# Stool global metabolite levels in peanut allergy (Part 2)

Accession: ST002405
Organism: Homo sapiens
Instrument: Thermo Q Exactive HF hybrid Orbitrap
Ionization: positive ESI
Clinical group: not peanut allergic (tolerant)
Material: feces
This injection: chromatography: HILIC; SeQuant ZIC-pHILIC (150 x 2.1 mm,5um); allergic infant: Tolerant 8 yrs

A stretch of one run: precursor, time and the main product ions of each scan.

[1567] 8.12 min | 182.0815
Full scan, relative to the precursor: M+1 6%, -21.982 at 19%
67.0548:0.03;
87.0448:0.43;
94.0657:0.07;
96.0450:0.64;
108.0442:0.02;
112.0391:0.03;
124.0399:0.04;
136.0751:0.04;
136.0865:0.02;
154.0980:0.04;
182.0799:1.00

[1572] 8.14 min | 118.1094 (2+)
72.0816:1.00

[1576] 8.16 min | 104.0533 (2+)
56.0504:0.38;
61.0116:1.00

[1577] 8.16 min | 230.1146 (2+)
68.0504:0.01;
70.0660:0.15;
71.0501:0.02;
90.0555:0.02;
95.0605:0.01;
96.2161:0.01;
107.8699:0.01;
113.0713:0.01;
115.0874:0.02;
124.0396:0.01;
132.0759:0.02;
138.0554:0.01;
159.0763:0.02;
184.1096:0.03;
186.1032:0.01;
212.0909:0.01;
212.1042:0.02;
213.0875:0.01;
230.1145:1.00

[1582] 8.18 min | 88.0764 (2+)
70.0660:0.26;
88.0764:1.00

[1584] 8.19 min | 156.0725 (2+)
60.0575:0.78;
63.0183:0.53;
77.0282:0.04;
78.0681:0.05;
91.0403:0.07;
107.0660:0.20;
109.0638:1.00;
138.0487:0.67;
156.0725:0.25

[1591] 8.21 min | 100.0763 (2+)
55.0552:0.02;
56.0504:0.11;
72.0451:0.01;
72.0816:0.01;
79.8566:0.01;
82.0658:0.04;
83.0863:0.01;
100.0763:1.00;
107.8758:0.01

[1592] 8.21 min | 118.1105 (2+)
72.0816:1.00

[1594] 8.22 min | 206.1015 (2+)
116.0582:0.03;
118.0654:0.08;
119.0691:0.17;
133.0848:0.04;
144.0768:0.06;
145.0847:0.06;
146.0604:0.06;
147.0638:0.20;
160.0960:0.06;
188.0711:0.04;
189.0743:1.00;
206.1015:0.05

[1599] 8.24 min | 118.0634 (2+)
72.0816:1.00

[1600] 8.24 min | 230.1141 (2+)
68.0505:0.01;
70.0660:0.17;
71.0499:0.02;
90.0555:0.01;
95.0610:0.01;
113.0718:0.01;
115.0869:0.02;
124.0400:0.01;
141.0664:0.01;
159.0764:0.03;
184.1084:0.03;
212.0932:0.01;
212.1045:0.01;
230.1143:1.00

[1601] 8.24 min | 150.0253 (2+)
56.0504:0.70;
61.0115:0.48;
74.0244:0.05;
74.0608:0.06;
87.0270:0.09;
102.0555:0.23;
104.0534:1.00;
133.0320:0.71

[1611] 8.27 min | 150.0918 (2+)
56.0504:0.80;
61.0115:0.57;
74.0245:0.07;
74.0608:0.06;
84.0451:0.03;
87.0270:0.09;
102.0555:0.23;
104.0534:1.00;
133.0320:0.68

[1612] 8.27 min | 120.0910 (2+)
72.0816:1.00;
73.0849:0.13;
74.0820:0.03;
74.0882:0.20;
92.0169:0.06;
103.0550:0.03;
120.0913:0.31

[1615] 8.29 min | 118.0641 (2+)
72.0816:1.00

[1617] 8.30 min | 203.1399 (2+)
70.0659:0.03;
84.0815:0.81;
97.0291:0.06;
116.0713:0.06;
130.0866:0.07;
140.1071:1.00;
157.1337:0.24;
203.1391:0.46

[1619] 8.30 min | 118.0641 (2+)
72.0816:1.00

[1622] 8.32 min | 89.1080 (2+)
71.0692:0.19;
72.0816:1.00

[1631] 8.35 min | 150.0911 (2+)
56.0504:0.70;
61.0115:0.50;
74.0245:0.06;
74.0608:0.05;
87.0270:0.08;
102.0555:0.22;
104.0534:1.00;
133.0320:0.68

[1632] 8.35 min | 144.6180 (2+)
60.0817:0.13;
67.0553:0.04;
72.0816:1.00;
84.0815:0.23;
112.0760:0.06;
121.9663:0.04;
130.0865:0.14;
144.6178:0.07

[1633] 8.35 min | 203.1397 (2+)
57.0346:0.03;
70.0660:0.04;
84.0815:0.91;
97.0287:0.04;
116.0707:0.06;
130.0867:0.06;
140.1071:1.00;
157.1336:0.19;
203.1392:0.42

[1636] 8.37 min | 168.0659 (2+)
68.0503:0.02;
73.0293:0.05;
96.0450:0.24;
126.0553:0.01;
138.0553:0.03;
168.0657:1.00

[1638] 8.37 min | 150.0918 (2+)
56.0504:0.72;
61.0115:0.47;
74.0245:0.05;
74.0608:0.05;
87.0270:0.07;
102.0555:0.22;
104.0534:1.00;
133.0320:0.67

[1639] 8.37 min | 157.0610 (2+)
82.0533:0.23;
83.0611:0.24;
111.0558:1.00;
157.0610:0.70

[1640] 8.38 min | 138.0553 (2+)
53.0396:0.01;
63.0182:0.01;
65.0395:0.01;
67.0552:0.01;
78.0347:0.01;
91.0402:0.02;
92.0501:0.05;
93.0580:0.01;
94.0658:0.12;
96.0449:0.03;
110.0605:0.07;
138.0552:1.00

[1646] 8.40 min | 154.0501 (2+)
80.0502:0.03;
81.0341:0.01;
81.0580:0.01;
92.0501:0.01;
96.0450:0.04;
108.0450:0.03;
109.0527:0.13;
110.0605:0.02;
113.0002:0.01;
126.0551:0.01;
126.0916:0.01;
136.0394:0.03;
154.0500:1.00

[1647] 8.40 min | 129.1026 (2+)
56.0504:0.05;
84.0815:1.00;
129.1024:0.27

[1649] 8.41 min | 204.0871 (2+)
60.0452:0.06;
68.0503:0.04;
69.0343:0.04;
70.0659:0.04;
80.0503:0.03;
81.0342:0.05;
84.0452:0.19;
84.0819:0.06;
85.0848:0.06;
96.0451:0.23;
97.0291:0.07;
98.0608:0.12;
109.0287:0.04;
126.0552:0.44;
138.0551:1.00;
141.1108:0.11;
144.0658:0.42;
158.0817:0.04;
168.0658:0.27;
186.0764:0.24;
186.1125:0.04;
204.0872:0.15

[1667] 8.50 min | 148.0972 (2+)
56.0505:0.03;
58.0661:0.13;
58.9366:0.04;
74.0191:0.04;
74.0244:0.04;
76.0400:0.12;
77.2035:0.04;
77.7968:0.03;
80.4704:0.04;
80.5261:0.03;
80.5315:0.03;
80.5451:0.03;
80.5498:0.04;
80.5978:0.05;
80.6046:0.04;
84.0816:0.70;
87.9415:0.03;
88.0946:0.04;
88.1140:0.04;
92.1538:0.03;
96.2250:0.04;
102.0919:0.56;
107.8790:0.04;
118.0871:0.03;
130.0867:0.26;
148.0969:1.00;
154.7456:0.04;
154.7645:0.03

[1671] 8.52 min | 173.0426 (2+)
69.0707:0.08;
81.0342:0.08;
86.0971:1.00;
131.0456:0.04;
132.1022:0.40;
173.0423:0.85

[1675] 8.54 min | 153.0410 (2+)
55.0300:0.07;
81.0091:0.02;
82.0408:0.05;
110.0353:0.31;
128.0458:0.04;
136.0142:0.03;
153.0409:1.00

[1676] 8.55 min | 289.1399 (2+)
55.0551:0.04;
65.0394:0.01;
67.0549:0.02;
72.0816:0.02;
83.0500:0.02;
84.0815:0.26;
101.0603:0.01;
107.0608:0.03;
121.0763:0.04;
129.1024:0.03;
133.0761:0.04;
134.0837:0.02;
144.1021:0.12;
145.0769:0.03;
147.0915:0.03;
159.0915:0.02;
161.1288:0.02;
163.0872:0.02;
175.0867:0.02;
181.0970:0.02;
193.0973:0.02;
211.1078:0.02;
217.0975:0.04;
235.1080:0.03;
239.1396:0.05;
253.1182:0.04;
271.1297:0.10;
289.1387:1.00

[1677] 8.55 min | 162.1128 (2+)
56.0505:0.01;
58.0660:0.19;
59.0738:0.09;
60.0818:0.01;
84.0816:0.01;
98.0607:0.02;
102.0914:0.02;
116.0710:0.11;
126.0546:0.01;
132.0660:0.01;
144.0653:0.04;
144.1021:0.01;
162.1127:1.00

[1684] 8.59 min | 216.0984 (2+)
56.0504:0.07;
64.4182:0.01;
69.0457:0.01;
74.0608:0.13;
76.4725:0.01;
76.4783:0.01;
77.9458:0.01;
79.8378:0.01;
79.8923:0.01;
79.9452:0.01;
87.0559:0.06;
87.2575:0.01;
90.0555:0.01;
91.4705:0.01;
102.0556:0.01;
110.0242:0.01;
114.0672:0.01;
115.0505:0.01;
116.0706:0.01;
140.0823:0.01;
156.0293:0.01;
157.0616:0.02;
170.0930:0.02;
186.0873:0.01;
188.1032:0.02;
198.0870:0.02;
216.0983:1.00;
219.7004:0.01

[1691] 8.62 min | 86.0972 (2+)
56.0504:0.02;
57.0582:0.13;
58.0662:0.05;
58.9335:0.02;
65.1787:0.02;
67.8309:0.02;
69.0707:0.46;
70.6270:0.02;
73.5818:0.01;
73.5997:0.02;
73.6038:0.02;
73.6163:0.02;
73.6260:0.02;
73.6312:0.02;
76.7288:0.02;
76.7373:0.02;
76.7449:0.02;
76.7643:0.02;
76.7687:0.02;
80.0992:0.02;
80.1418:0.03;
80.1721:0.02;
83.7568:0.02;
86.0971:1.00;
91.7112:0.02;
91.7174:0.02;
96.1366:0.02;
100.8822:0.02

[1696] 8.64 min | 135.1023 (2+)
59.0500:0.21;
64.8914:0.14;
67.5476:0.13;
70.6925:0.17;
73.0655:1.00;
73.2814:0.16;
79.7585:0.16;
79.7728:0.22;
79.7986:0.18;
79.9332:0.16;
79.9792:0.17;
83.4459:0.14;
83.4513:0.16;
83.5484:0.17;
87.1836:0.19;
87.2296:0.15;
91.3170:0.17;
107.8741:0.21;
121.7756:0.16;
129.6433:0.16;
146.4558:0.14

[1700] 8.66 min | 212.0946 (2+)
58.0660:0.04;
59.0500:0.01;
70.0659:0.01;
72.0816:0.03;
80.0504:0.01;
87.0447:0.06;
88.0762:0.01;
90.0920:0.02;
108.0448:0.04;
123.0114:0.03;
126.0552:0.05;
168.0688:0.01;
194.0814:0.04;
212.0948:1.00

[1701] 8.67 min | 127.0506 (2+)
81.0455:1.00;
127.0504:0.30

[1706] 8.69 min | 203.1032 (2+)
60.0456:0.04;
70.0659:1.00;
84.0454:0.05;
84.0814:0.33;
86.0611:0.04;
88.0404:0.10;
95.0611:0.20;
96.0688:0.19;
97.0288:0.16;
109.0770:0.12;
112.0761:0.32;
114.0555:0.07;
116.0709:0.65;
123.0560:0.04;
125.0712:0.39;
126.0915:0.38;
130.0871:0.14;
132.0667:0.12;
137.0715:0.05;
140.1069:0.38;
143.1180:0.19;
155.0815:0.30;
157.0982:0.09;
167.0818:0.77;
168.1028:0.03;
185.0922:0.92;
186.1127:0.19;
203.1037:0.51

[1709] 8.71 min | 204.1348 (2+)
57.0456:0.03;
60.0454:0.04;
68.0504:0.03;
69.0344:0.04;
70.0660:0.04;
71.0500:0.11;
71.0612:0.10;
80.0502:0.03;
81.0340:0.04;
84.0451:0.16;
96.0450:0.17;
97.0290:0.04;
98.0608:0.08;
109.0288:0.03;
126.0553:0.34;
134.0815:0.08;
138.0552:0.87;
144.0657:0.29;
158.1293:0.11;
168.0657:0.19;
186.0766:0.15;
204.1349:1.00

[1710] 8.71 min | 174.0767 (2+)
68.0503:0.04;
70.0658:0.05;
71.0499:0.06;
82.0659:0.08;
84.0813:0.05;
86.0606:0.04;
100.0762:0.19;
128.0709:1.00;
128.1069:0.11;
156.0657:0.05;
156.1016:0.04;
174.0763:0.36

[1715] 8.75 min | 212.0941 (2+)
58.0660:0.04;
59.0501:0.01;
72.0816:0.03;
80.0502:0.01;
87.0447:0.08;
88.0762:0.01;
90.0920:0.02;
108.0448:0.07;
123.0113:0.03;
126.0551:0.08;
168.0682:0.01;
194.0811:0.05;
212.0945:1.00

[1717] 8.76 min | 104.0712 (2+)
56.0506:0.07;
58.0660:1.00;
61.0117:0.10;
86.0610:0.08;
104.0711:0.30

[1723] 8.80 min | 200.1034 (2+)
70.0659:0.19;
94.0660:0.04;
95.0609:0.05;
96.0814:0.02;
121.0762:0.10;
138.1028:0.11;
154.0861:0.02;
154.0979:0.05;
182.0930:0.39;
200.1034:1.00

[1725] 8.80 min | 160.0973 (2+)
55.0552:0.08;
56.0503:0.03;
68.0505:0.01;
69.0706:0.12;
70.0659:0.06;
72.0817:0.01;
73.2743:0.01;
76.4283:0.02;
79.0549:0.02;
79.7806:0.01;
79.7855:0.02;
84.0816:0.12;
87.1996:0.01;
87.2051:0.01;
96.0814:0.36;
112.0402:0.01;
114.0554:0.04;
114.0918:0.32;
142.0865:0.20;
153.7396:0.01;
160.0969:1.00

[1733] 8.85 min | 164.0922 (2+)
56.0503:0.18;
70.0659:0.08;
72.0817:0.06;
74.0608:0.05;
75.0448:0.03;
82.0145:0.03;
82.0656:0.11;
100.0248:0.19;
100.0763:0.75;
118.0349:0.07;
118.0866:1.00;
128.0707:0.15;
146.0813:0.64;
164.0919:0.91

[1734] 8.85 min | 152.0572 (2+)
55.0300:0.01;
56.0504:0.02;
59.0501:0.09;
63.0073:0.02;
73.0658:0.03;
79.1965:0.01;
82.0406:0.01;
83.1379:0.01;
86.3612:0.01;
89.0606:0.01;
96.0450:0.01;
106.0494:0.03;
107.0359:0.01;
109.0517:0.01;
110.0353:0.12;
117.0914:0.01;
124.0762:0.01;
128.0456:0.03;
132.4469:0.01;
134.0477:0.01;
134.0604:0.05;
135.0300:0.13;
135.1019:0.02;
138.5636:0.01;
152.0570:1.00;
154.4889:0.01

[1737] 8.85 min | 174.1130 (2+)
55.0551:0.03;
56.0503:0.03;
67.0550:0.05;
70.0659:0.05;
71.0499:0.06;
82.0660:0.08;
84.0815:0.05;
100.0762:0.11;
110.0971:0.07;
128.0709:0.69;
128.1073:0.31;
156.0658:0.05;
156.1021:0.03;
174.1126:1.00

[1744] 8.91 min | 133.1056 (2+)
54.1241:0.07;
58.0685:0.06;
58.9314:0.10;
61.0115:0.11;
64.4118:0.06;
68.1006:0.06;
70.0741:0.07;
70.8430:0.06;
71.0255:0.07;
72.0816:0.29;
73.8930:0.06;
77.2458:0.09;
77.9370:0.07;
80.4049:0.07;
80.4461:0.07;
80.5980:0.06;
80.6055:0.07;
81.9848:0.08;
85.0851:0.13;
86.0970:0.14;
86.3589:0.08;
87.0270:0.27;
87.1005:1.00;
88.1497:0.07;
88.2070:0.06;
96.2173:0.07;
100.7363:0.06;
154.9086:0.09

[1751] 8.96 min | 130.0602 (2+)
56.0504:0.04;
84.0816:1.00

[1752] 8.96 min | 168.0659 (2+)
58.0660:0.07;
59.0738:0.06;
78.0345:0.01;
80.0503:0.02;
96.0450:0.03;
124.0396:0.15;
138.0550:0.02;
150.0558:0.01;
168.0676:1.00
